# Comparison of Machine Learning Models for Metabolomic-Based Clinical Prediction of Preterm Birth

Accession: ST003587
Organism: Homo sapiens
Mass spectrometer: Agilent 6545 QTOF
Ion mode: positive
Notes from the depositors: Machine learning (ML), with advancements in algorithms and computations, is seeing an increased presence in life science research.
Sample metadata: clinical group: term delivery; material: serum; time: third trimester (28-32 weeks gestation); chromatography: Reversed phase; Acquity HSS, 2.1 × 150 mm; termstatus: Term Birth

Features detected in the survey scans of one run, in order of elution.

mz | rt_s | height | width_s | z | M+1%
283.151 | 368 | 1.3e3 | 4 | - | -
239.162 | 368 | 7.8e2 | 4 | - | -
255.120 | 368 | 1.6e3 | 3 | - | -
271.149 | 368 | 1.0e3 | 4 | - | -
282.167 | 368 | 4.2e2 | 2 | - | -
287.146 | 368 | 3.8e2 | 2 | - | -
192.100 | 368 | 3.5e2 | 2 | - | -
245.185 | 368 | 1.7e3 | 3 | - | -
502.357 | 369 | 4.1e2 | 9 | - | -
225.110 | 369 | 4.7e2 | 5 | - | -
107.950 | 369 | 4.2e2 | 23 | - | -
390.221 | 369 | 6.1e2 | 8 | - | -
239.125 | 369 | 4.7e2 | 8 | - | -
433.239 | 369 | 4.0e2 | 12 | - | -
253.190 | 370 | 4.4e2 | 3 | - | -
339.177 | 370 | 3.6e2 | 5 | - | -
204.099 | 370 | 1.4e3 | 3 | - | -
315.176 | 370 | 6.6e2 | 3 | - | -
202.099 | 370 | 4.8e2 | 4 | - | -
226.216 | 370 | 5.7e2 | 4 | - | -
285.095 | 371 | 1.6e3 | 3 | - | -
552.342 | 371 | 8.5e2 | 9 | - | -
287.182 | 371 | 3.8e2 | 4 | - | -
125.096 | 371 | 6.5e2 | 4 | - | -
111.968 | 371 | 4.0e2 | 13 | - | -
233.076 | 372 | 5.4e2 | 3 | - | -
134.546 | 372 | 4.5e2 | 3 | - | -
309.166 | 372 | 3.9e2 | 17 | - | -
303.119 | 372 | 8.8e2 | 3 | - | -
412.234 | 372 | 5.3e2 | 6 | - | -
211.094 | 372 | 1.0e3 | 3 | - | -
477.265 | 372 | 5.1e2 | 12 | - | -
281.136 | 372 | 3.8e2 | 4 | - | -
223.129 | 373 | 3.6e2 | 3 | - | -
325.161 | 373 | 5.0e2 | 8 | - | -
233.114 | 373 | 7.9e2 | 5 | - | -
96.960 | 373 | 3.4e2 | 3 | - | -
434.247 | 374 | 4.4e2 | 8 | - | -
296.183 | 374 | 4.0e2 | 4 | - | -
277.141 | 374 | 3.6e2 | 5 | - | -
